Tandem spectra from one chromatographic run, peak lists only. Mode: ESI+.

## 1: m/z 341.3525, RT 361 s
105.0308:15 106.0510:12 208.9651:11 211.1486:13 217.7583:13 239.2411:10 241.2307:4 264.0383:4 276.7910:14 282.2144:12 282.2879:17 296.2905:18 301.1853:12 312.3848:9 314.1531:16 339.1774:12 339.2294:15 341.3550:100

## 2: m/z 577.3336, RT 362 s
167.0684:61 223.0945:54 275.1281:50 293.1984:60 301.0679:49 307.1064:67 314.1460:49 336.1848:51 337.2147:64 360.7451:49 361.2102:61 368.2263:50 460.3011:57 473.9230:63 476.2785:57 477.3128:49 533.7847:51 535.3557:51 559.2825:54 574.3065:56 574.3396:60 575.3356:100

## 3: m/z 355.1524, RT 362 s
106.0899:4 257.1247:5 265.2522:4 266.1448:4 279.2364:4 284.1868:4 296.2993:11 310.8387:5 313.1832:12 314.1827:5 315.1911:4 320.7766:4 324.6628:4 327.8802:4 330.3714:5 331.1957:11 331.2197:4 335.6851:5 338.3483:6 339.2201:4 349.2262:4 355.1530:100

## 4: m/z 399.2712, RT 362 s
97.0642:22 128.0825:24 219.1171:20 223.1983:25 252.2273:23 294.7575:22 296.2985:69 297.1782:27 297.3051:49 299.1955:21 310.2425:23 337.1705:22 352.6898:25 355.1572:25 356.1526:21 357.1553:32 357.1802:26 358.1537:34 366.2085:25 367.1537:19 383.2823:20 399.2714:100

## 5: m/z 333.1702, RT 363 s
86.9209:32 102.8738:29 115.0787:23 119.0817:20 191.0996:27 195.1226:22 253.2135:100 253.2493:25 254.2197:27 257.9295:32 258.1021:24 289.1358:32 291.1468:29 307.2910:17 313.1852:22 317.2114:24 327.8766:32 330.2159:23 330.7441:26 331.1062:23 331.1826:21 331.2474:23

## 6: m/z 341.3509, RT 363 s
111.0833:15 134.9979:14 195.8043:5 249.1896:16 252.0851:13 278.2230:12 279.1899:13 280.1984:13 282.2242:13 282.2776:12 296.2935:13 305.2431:12 322.2968:14 323.2479:18 325.2404:11 339.3447:16 341.3484:100

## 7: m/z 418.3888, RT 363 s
132.1001:36 149.0970:40 259.1551:30 278.2230:33 287.1839:43 301.1920:43 305.2222:42 312.3161:67 319.2244:31 325.1364:32 340.1958:35 341.2427:33 356.3451:53 357.2643:31 376.1930:39 377.2166:31 393.1914:32 396.1527:41 401.2591:33 415.3578:35 415.7351:33 418.3908:100

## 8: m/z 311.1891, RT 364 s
105.0694:74 111.0790:95 147.0747:49 151.9364:71 167.1170:82 172.9087:54 179.0679:74 185.0424:74 197.1319:100 232.0918:79 245.1968:75 249.2145:72 255.0988:67 266.1700:82 269.0839:57 287.0993:79 309.1320:48

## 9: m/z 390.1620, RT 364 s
119.0795:33 167.7969:43 177.1079:30 181.0628:31 189.1091:39 225.1600:47 243.1691:31 253.2110:75 254.2159:42 261.1804:38 275.1375:44 282.1503:30 293.2080:55 333.1551:37 344.1677:52 348.7314:33 349.1389:71 349.3523:31 367.1373:100 387.1489:40 388.2411:38 388.3366:67

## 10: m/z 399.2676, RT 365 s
95.0861:27 123.1133:22 125.0620:32 136.9238:22 154.9291:52 169.1893:26 172.9401:27 266.1862:23 284.2804:22 296.2914:100 297.3083:27 298.2974:23 298.6721:20 304.7145:20 329.6842:22 366.2272:22 378.1522:23 379.3102:23 385.2481:23 397.1916:26 397.6629:23 399.2732:36

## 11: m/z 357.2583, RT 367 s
93.0556:16 113.1356:14 122.0580:15 142.0927:13 153.1631:20 185.2104:14 263.0978:18 263.2011:17 269.2441:14 296.2974:21 309.6783:20 320.6624:17 328.1757:16 338.3437:18 340.2617:21 355.1565:71 355.2058:13 355.2433:16 355.2696:28 355.3071:17 355.3690:30 357.2607:100

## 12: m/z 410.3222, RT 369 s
95.0861:21 132.1024:18 133.0785:19 147.1206:18 148.1265:18 156.1951:21 225.0036:21 257.0479:20 265.1158:21 265.2260:15 279.0833:17 295.2149:17 295.2871:18 303.1706:18 310.3159:36 312.1944:16 338.3663:15 360.6538:22 371.1492:15 371.1798:21 380.1286:16 410.3260:100

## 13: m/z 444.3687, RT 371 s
123.1136:11 199.9136:9 222.0880:9 268.2330:10 284.2743:8 333.1594:15 334.1591:10 337.2988:14 351.1184:11 353.1837:7 354.1756:9 357.1400:18 367.2761:9 383.1541:8 385.1786:8 400.7375:9 401.1718:7 402.2129:13 404.2430:10 406.1098:8 434.2421:9 444.3643:100

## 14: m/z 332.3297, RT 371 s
91.0587:19 102.0621:23 105.0716:20 107.0844:16 119.0298:18 119.0862:20 129.0122:16 147.1160:20 159.0788:18 177.9913:14 189.0329:17 191.0906:18 245.1630:19 252.0443:16 282.0573:12 291.1922:35 311.8996:21 312.3357:20 313.1803:15 313.2578:13 330.3333:14 332.3294:100

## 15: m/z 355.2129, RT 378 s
107.0735:100 108.0711:36 129.0732:25 165.0245:26 184.1342:32 187.0336:59 209.1867:23 265.2398:35 275.2490:43 275.2766:28 290.1326:23 295.0790:21 297.2093:32 299.1647:30 307.1866:37 313.2823:25 325.6715:32 332.0776:25 338.3420:29 353.2397:38 353.3505:53 355.2174:25

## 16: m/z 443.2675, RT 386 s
133.0880:4 142.9362:3 149.0582:3 163.1482:3 177.1145:4 195.1238:16 227.1955:8 257.2484:3 257.9360:3 269.8160:4 325.6965:3 333.8570:3 349.6541:3 358.3750:3 363.3098:100 364.0553:3 364.3116:27 364.3829:3 365.3164:6 366.3267:3 397.2429:3 409.2439:4

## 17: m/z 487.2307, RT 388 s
98.9872:6 130.9998:5 133.0808:5 142.9424:10 142.9599:6 211.2119:5 240.1559:5 273.8089:5 281.1985:6 328.1972:5 383.2567:5 407.3223:5 420.1983:7 425.1901:5 443.2120:9 457.9508:5 467.2952:6 467.7901:5 484.3906:5 485.2898:7 485.3398:7 487.2311:100

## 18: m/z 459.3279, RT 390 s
136.9216:18 155.0159:13 257.9358:12 271.0956:13 277.1021:16 283.0739:18 300.0497:11 323.2442:12 333.1262:12 333.1553:18 351.1366:12 352.1667:15 353.1421:15 363.2931:14 369.1539:15 392.1974:20 415.2766:15 439.2950:13 457.1251:20 457.2769:21 457.3974:14 459.3291:100

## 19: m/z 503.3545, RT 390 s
133.0877:61 210.1114:64 228.1161:51 229.1573:60 231.1214:58 239.0993:58 243.1600:55 278.1300:64 311.2036:60 311.3020:51 345.1470:63 346.1164:70 363.3090:49 377.6766:49 379.1051:52 385.2679:52 407.3337:100 408.3543:51 442.1569:51 489.5687:64 500.9733:67 501.3002:79

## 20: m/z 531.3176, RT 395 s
83.1117:13 133.0878:29 177.1074:16 193.1232:13 221.1395:24 233.0691:12 257.2414:30 279.1963:13 283.1713:22 284.1809:12 289.1736:12 319.1743:14 326.1165:13 364.2989:12 390.2094:14 403.2411:12 404.8828:13 424.1893:12 451.3603:100 452.3624:34 518.3013:12 529.3604:20

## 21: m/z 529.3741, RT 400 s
94.0797:40 111.0854:37 121.0618:38 144.0757:42 199.1266:42 209.1274:36 210.1143:43 265.1660:36 283.1744:35 291.2372:100 342.1992:48 356.6965:45 378.1409:37 403.2325:97 404.2363:92 415.2685:38 417.2215:42 449.1142:37 467.8118:42 523.3521:35 527.3101:60 529.3778:63

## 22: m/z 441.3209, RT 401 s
133.0889:16 191.1562:14 211.9586:15 221.1352:18 227.1250:14 291.2299:25 304.2005:15 305.2323:21 309.2745:28 309.3034:17 310.2807:13 315.1750:100 316.1981:23 317.1933:15 326.2314:19 398.0360:15 400.9238:14 402.2592:30 402.7628:34 438.3524:18 439.3076:16 441.3149:56

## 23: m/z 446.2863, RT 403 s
86.9596:12 232.1217:16 243.1470:12 267.1656:12 309.2924:15 310.2837:17 311.2766:13 341.3631:13 376.2691:14 378.2405:13 401.7485:15 424.2335:14 435.7762:13 435.8136:16 443.3271:22 443.3354:19 443.3938:38 443.7642:14 443.7933:14 443.8160:16 444.3358:20 446.2819:100

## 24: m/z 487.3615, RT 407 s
124.9907:5 127.9674:7 133.0853:12 177.1157:8 209.1948:6 227.1939:6 228.9672:5 265.7317:6 283.7604:5 317.1967:5 330.0671:7 335.2541:6 346.7494:8 360.2152:5 361.1186:5 363.2281:6 407.3289:6 430.3761:6 453.2860:8 470.2981:6 470.3672:5 487.3598:100

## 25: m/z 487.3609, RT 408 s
133.0824:6 144.0804:8 192.0930:6 236.1693:5 261.1161:5 291.2315:6 335.2508:6 340.1661:6 340.3533:6 349.1813:5 356.7188:7 386.7966:8 431.3927:5 433.9303:6 437.1616:6 440.1962:7 474.2472:6 476.2994:5 485.1222:8 485.3264:6 485.3562:10 487.3584:100

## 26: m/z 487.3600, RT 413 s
121.9237:4 184.0771:5 197.0535:5 255.2202:5 256.2282:4 287.1564:6 291.2278:5 295.1329:4 362.7124:5 380.0816:5 381.1727:5 383.3634:5 385.2712:5 410.6976:4 424.3364:5 444.3723:5 449.2315:5 453.2774:6 482.8188:4 485.2664:6 485.3571:5 487.3595:100

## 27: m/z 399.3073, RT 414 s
157.1266:3 160.1672:4 226.2082:4 271.3051:4 282.2539:3 283.2635:4 286.1895:4 300.1667:3 318.1795:3 326.9400:3 331.1638:3 335.1778:4 339.2344:3 352.1851:4 356.1890:3 379.3102:4 380.7457:5 381.2546:3 396.2078:3 397.2661:4 397.4209:3 399.3060:100

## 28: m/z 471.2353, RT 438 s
109.0993:4 125.1152:5 142.9332:5 160.8351:5 201.1701:5 211.1680:5 274.9191:6 347.2420:5 353.2459:5 355.1936:5 381.8642:5 411.1612:5 418.9214:5 422.7468:6 431.2842:4 453.3580:6 455.2918:6 455.3597:5 468.3961:5 469.3778:6 469.4074:9 471.2366:100

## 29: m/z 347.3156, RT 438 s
133.0851:61 137.1332:56 145.0857:32 151.0998:70 169.0052:62 199.8315:54 235.1301:40 240.1399:75 248.1187:73 257.2035:100 318.1931:52 327.2741:58 345.1616:61 345.2312:47

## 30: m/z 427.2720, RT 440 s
96.9817:25 112.0754:29 134.0859:33 151.0956:67 185.0586:30 188.1196:33 205.0789:23 209.1229:27 215.0498:20 285.2980:25 311.2946:22 315.0066:22 323.3191:25 337.2578:23 347.3124:100 348.0441:21 348.3150:78 353.6693:35 366.2610:21 383.2623:30 425.2710:49 425.3100:26

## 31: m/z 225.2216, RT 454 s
95.0835:81 97.1032:77 109.1045:65 112.9366:100 144.1472:74 147.0794:86 151.1474:33 183.0982:61 189.0871:67 191.1231:75 225.2184:63

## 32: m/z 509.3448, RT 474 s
110.0390:6 195.0640:7 223.0643:7 239.2339:13 243.1164:8 249.9754:8 257.2475:25 272.1384:6 283.1720:11 283.2144:10 317.0693:6 321.1792:6 324.2932:7 371.2488:6 377.1930:6 427.3327:7 438.8276:7 442.2194:6 470.4581:7 493.4038:11 507.3312:16 509.3419:100

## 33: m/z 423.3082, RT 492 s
122.0668:33 155.0978:34 203.1799:16 223.1152:27 267.1615:25 271.1678:33 338.2934:35 353.2582:22 360.2537:14 370.6819:23 383.3876:30 385.2300:27 404.7991:27 406.2740:16 417.3355:18 421.2518:16 421.2967:27 423.3109:100

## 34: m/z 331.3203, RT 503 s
99.1000:40 113.1291:45 127.1492:100 138.0648:32 141.1617:81 147.1204:26 149.9412:32 155.1851:42 156.1825:26 179.1051:32 197.2156:50 200.2427:37 215.0614:20 236.2456:35 250.1955:32 255.2737:38 284.2903:30 290.1556:29 321.7463:32 329.0663:39

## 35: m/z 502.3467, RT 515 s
111.1167:5 218.0927:5 254.1381:5 279.7051:6 281.1548:6 314.2369:5 317.0833:5 333.0931:5 371.9698:6 389.1130:5 404.2700:5 419.3697:10 458.2059:6 467.4152:6 481.3725:5 491.3575:6 499.3924:76 499.6994:5 500.2913:6 500.3333:5 500.3981:25 502.3467:100

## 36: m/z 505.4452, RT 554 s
74.9042:32 99.1314:24 113.1521:42 115.1352:25 117.1101:52 127.1696:27 133.1089:29 149.0722:26 196.2483:28 252.2527:25 255.3130:64 257.3231:24 262.3021:26 310.0166:31 313.3638:100 314.3857:35 368.9760:26 371.4185:34 421.2971:26 435.3098:25 447.3264:25 503.4313:25

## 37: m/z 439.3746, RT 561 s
158.1093:31 175.0967:33 176.0171:39 210.1191:32 223.9109:43 315.1142:61 331.0887:10 336.3284:42 343.8092:43 351.9546:36 354.1313:24 372.1935:24 380.3442:25 403.7367:30 404.2769:26 411.9088:27 424.4579:26 436.3923:26 437.2951:26 437.3905:100 437.5199:19

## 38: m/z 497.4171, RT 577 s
135.0050:8 158.9666:6 169.1967:6 171.1542:6 226.9511:8 247.0133:7 256.9579:6 262.7905:7 271.0260:5 282.1597:6 314.9999:6 359.0221:7 458.3372:6 487.2889:6 489.0830:6 490.2280:6 491.4891:6 494.4452:6 495.2775:6 495.3513:6 495.3934:9 497.4158:100

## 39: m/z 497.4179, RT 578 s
134.9998:5 226.9485:13 254.1424:7 271.7473:4 276.7535:5 294.9362:5 315.0020:4 332.0111:5 342.7028:4 381.8058:5 387.2773:7 390.1063:7 398.3410:4 426.1334:5 428.4866:6 456.2137:6 473.4620:5 495.2890:6 495.3787:7 495.5788:5 495.7029:7 497.4171:100

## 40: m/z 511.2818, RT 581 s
107.1296:8 109.1037:7 114.1158:6 119.8561:7 142.9392:100 144.9361:9 145.0209:5 172.0281:8 183.9640:6 213.7940:8 239.9679:6 284.2908:6 387.3020:5 479.3712:9 492.4838:6 508.3413:6 508.4086:6 509.2212:13 509.2672:11 509.2984:5 509.5356:5 511.2823:40

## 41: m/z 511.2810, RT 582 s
109.9515:10 130.1471:5 135.0000:7 142.9398:100 144.9357:13 175.0351:6 189.1586:10 210.1029:8 283.8213:6 288.9404:7 292.1904:9 293.1335:7 378.9969:9 424.1529:6 454.7923:6 469.3328:5 507.8076:9 508.2607:6 508.3098:7 509.2458:6 509.4010:6 511.2840:17

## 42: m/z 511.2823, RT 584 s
142.9389:100 144.9298:7 152.0469:12 161.1283:7 162.9447:7 308.0064:7 309.9849:11 315.0033:8 316.8994:7 359.9059:6 390.1622:6 447.1423:6 469.3345:7 470.3633:8 507.7937:11 508.7853:10 508.8392:10 509.1624:7 509.2684:17 509.3196:8 509.4115:8 511.2758:38

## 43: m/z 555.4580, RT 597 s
135.0012:29 142.9381:42 175.1425:30 197.9734:26 226.9476:22 288.2902:22 299.3391:27 327.1120:24 375.9023:23 443.3491:27 443.4873:31 458.9594:23 509.2150:24 511.2736:22 513.2739:24 514.9164:23 524.4164:27 551.3606:24 552.3455:67 553.3953:23 553.9103:29 555.4573:100

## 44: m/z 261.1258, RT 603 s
110.8842:81 202.9077:25 259.0912:100 259.1617:92

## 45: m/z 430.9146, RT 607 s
136.0032:9 158.9654:38 197.0536:6 223.7574:6 226.2801:7 226.9492:100 227.9514:10 261.0646:9 294.9349:7 298.2458:8 311.2957:10 319.1453:6 321.2969:6 362.9167:7 387.2546:9 388.8503:7 410.1779:6 428.3145:6 428.6523:10 429.1716:7 429.3099:7 429.3385:10

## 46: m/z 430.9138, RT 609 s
76.0628:8 116.8632:9 158.9647:9 213.8945:14 226.9490:100 227.9314:15 245.8566:6 282.9717:7 292.8964:12 311.2926:10 347.2964:4 365.0873:12 365.2775:8 366.0348:6 374.1283:9 375.1953:9 384.2623:9 429.2641:3 429.3076:7 429.3672:11

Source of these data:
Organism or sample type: Homo sapiens
Mass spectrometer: maXis
Clinical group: healthy
Material: skin swab
Extract: ethanol-water (1:1)
Method: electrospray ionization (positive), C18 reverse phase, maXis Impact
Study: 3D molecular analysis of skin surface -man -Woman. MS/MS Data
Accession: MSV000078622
